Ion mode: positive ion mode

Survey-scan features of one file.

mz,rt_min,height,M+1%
593.538,17.66,3.4e1,-
839.780,17.66,2.6e1,-
553.506,17.66,2.4e1,-
1006.662,17.67,3.6e1,-
1285.669,17.67,3.1e1,-
621.572,17.67,2.9e1,-
1450.576,17.67,2.8e1,-
735.754,17.67,1.6e1,-
1084.680,17.67,1.3e1,-
666.753,17.67,4.9e1,-
648.593,17.67,4.7e1,-
618.559,17.67,4.6e1,-
1221.642,17.67,3.6e1,-
1210.618,17.67,3.0e1,-
609.570,17.67,2.9e1,-
773.773,17.67,2.0e1,-
623.375,17.67,1.6e1,-
741.823,17.68,6.0e1,-
605.855,17.68,5.5e1,-
1314.636,17.68,3.9e1,-
1142.628,17.68,3.3e1,-
532.460,17.68,1.8e1,-
1353.654,17.68,1.8e1,-
945.766,17.69,4.3e1,-
413.244,17.69,3.0e1,-
1278.599,17.69,2.8e1,-
670.588,17.69,2.6e1,-
796.708,17.69,2.1e1,-
694.654,17.69,1.6e1,-
1120.714,17.69,1.4e1,-
469.897,17.70,8.0e1,-
576.506,17.70,4.5e1,-
609.419,17.70,3.2e1,-
642.536,17.70,2.9e1,-
1518.589,17.70,2.2e1,-
907.747,17.70,2.0e1,-
703.840,17.70,2.0e1,-
1586.531,17.70,1.7e1,-
1178.675,17.71,5.4e1,-
809.808,17.71,5.4e1,-
1081.726,17.71,3.5e1,-
431.901,17.71,2.8e1,-
628.551,17.71,2.7e1,-
663.616,17.71,2.6e1,-
1222.631,17.71,2.4e1,-
690.656,17.71,2.4e1,-
589.519,17.71,2.3e1,-
702.641,17.71,2.3e1,-
1111.688,17.71,1.8e1,-
608.565,17.72,6.6e1,-
660.599,17.72,5.4e1,-
877.773,17.72,4.4e1,-
1081.703,17.72,3.9e1,-
644.574,17.72,3.6e1,-
1382.643,17.72,2.9e1,-
522.464,17.72,2.7e1,-
560.466,17.72,2.6e1,-
567.855,17.72,2.4e1,-
854.759,17.72,2.2e1,-
294.934,17.72,2.0e1,-
580.547,17.72,6.8e1,-
638.613,17.72,3.7e1,-
654.570,17.72,1.8e1,-
564.520,17.73,5.8e1,-
574.496,17.73,3.4e1,-
548.477,17.73,3.3e1,-
647.575,17.73,2.8e1,-
642.547,17.73,2.4e1,-
703.811,17.73,2.4e1,-
694.669,17.73,2.0e1,-
634.587,17.74,6.2e1,-
564.508,17.74,5.4e1,-
809.795,17.74,5.3e1,-
676.621,17.74,4.3e1,-
630.557,17.74,4.0e1,-
1246.645,17.74,3.3e1,-
607.545,17.74,3.0e1,-
1346.574,17.74,2.5e1,-
567.538,17.74,2.4e1,-
626.516,17.74,2.4e1,-
539.509,17.74,2.2e1,-
700.618,17.74,2.2e1,-
496.461,17.74,2.1e1,-
726.639,17.74,1.6e1,-
590.517,17.75,5.8e1,-
664.632,17.75,4.5e1,-
572.483,17.75,2.0e1,-
592.536,17.76,6.4e1,-
673.840,17.76,5.9e1,-
605.861,17.76,5.3e1,-
624.603,17.76,5.0e1,-
596.566,17.76,4.9e1,-
938.706,17.76,4.1e1,-
540.510,17.76,3.9e1,-
608.575,17.77,7.6e1,-
646.582,17.77,5.7e1,-
621.394,17.77,5.5e1,-
568.547,17.77,4.8e1,-
616.539,17.77,4.5e1,-
621.576,17.77,3.5e1,-
273.158,17.77,3.2e1,-
530.810,17.77,2.4e1,-
326.875,17.77,1.8e1,-
197.972,17.77,1.7e1,-
622.582,17.78,7.0e1,-
610.579,17.78,6.3e1,-
538.499,17.78,4.2e1,-
602.537,17.78,3.9e1,-
658.574,17.78,3.8e1,-
338.329,17.78,3.0e1,-
512.485,17.78,2.5e1,-
101.076,17.78,6.0e1,-
548.484,17.78,4.0e1,-
692.660,17.78,3.3e1,-
215.124,17.78,3.0e1,-
553.524,17.79,2.6e1,-
506.434,17.79,2.3e1,-
639.611,17.80,2.4e1,-
705.648,17.81,2.6e1,-
306.877,17.82,7.3e1,-
100.018,17.82,6.8e1,-
417.785,17.82,6.2e1,-
105.969,17.82,5.8e1,-
404.783,17.82,4.7e1,-
375.772,17.82,4.4e1,-
415.793,17.82,2.8e1,-
304.884,17.83,7.3e1,-
117.966,17.83,6.5e1,-
137.971,17.83,6.1e1,-
158.005,17.83,6.9e1,-
183.966,17.83,5.3e1,-
358.794,17.83,4.7e1,-
187.959,17.83,2.9e1,-
163.994,17.83,2.3e1,-
165.985,17.84,7.5e1,-
138.977,17.84,4.4e1,-
126.967,17.84,4.1e1,-
130.010,17.84,3.2e1,-
274.850,17.87,6.9e1,-
239.885,17.88,7.3e1,-
313.802,17.88,6.3e1,-
341.795,17.88,6.0e1,-
353.817,17.88,4.9e1,-
133.933,17.88,3.5e1,-
351.832,17.88,1.4e1,-
446.693,17.89,4.1e1,-
111.523,17.90,2.0e1,-
256.884,17.91,2.4e1,-
163.990,17.91,2.1e1,-
138.989,17.92,2.7e1,-
176.977,17.92,1.6e1,-
169.978,17.93,6.9e1,-
171.991,17.93,6.0e1,-
270.877,17.93,4.7e1,-
304.883,17.93,3.4e1,-
117.939,17.93,2.2e1,-
275.885,17.94,5.6e1,-
453.760,17.94,4.9e1,-
125.971,17.94,2.9e1,-
276.884,17.94,2.3e1,-
224.995,17.94,1.3e1,-
259.881,17.94,4.4e1,-
271.882,17.94,2.9e1,-
318.778,17.94,2.7e1,-
112.964,17.95,5.8e1,-
156.969,17.95,5.6e1,-
363.776,17.95,4.3e1,-
262.854,17.95,3.0e1,-
171.994,17.96,6.3e1,-
159.969,17.97,7.2e1,-
147.970,17.97,5.7e1,-
110.525,17.97,3.8e1,-
304.876,17.99,3.4e1,-
148.471,17.99,1.8e1,-
351.873,17.99,1.5e1,-
144.985,17.99,3.1e1,-
130.011,17.99,2.3e1,-
109.023,17.99,2.0e1,-
127.460,17.99,1.6e1,-
102.017,18.00,2.5e1,-
131.976,18.00,2.2e1,-
114.971,18.01,6.5e1,-
147.972,18.01,5.8e1,-
338.836,18.01,3.1e1,-
185.919,18.01,2.2e1,-
112.967,18.02,4.9e1,-
129.965,18.02,1.7e1,-
234.946,18.03,8.0e1,-
334.859,18.03,5.9e1,-
455.741,18.03,2.2e1,-
134.480,18.03,1.5e1,-
127.458,18.03,1.5e1,-
149.957,18.04,3.8e1,-
158.005,18.04,3.0e1,-
415.741,18.04,1.9e1,-
223.908,18.04,1.7e1,-
259.877,18.05,4.3e1,-
414.728,18.05,4.0e1,-
310.837,18.05,3.6e1,-
385.805,18.05,2.2e1,-
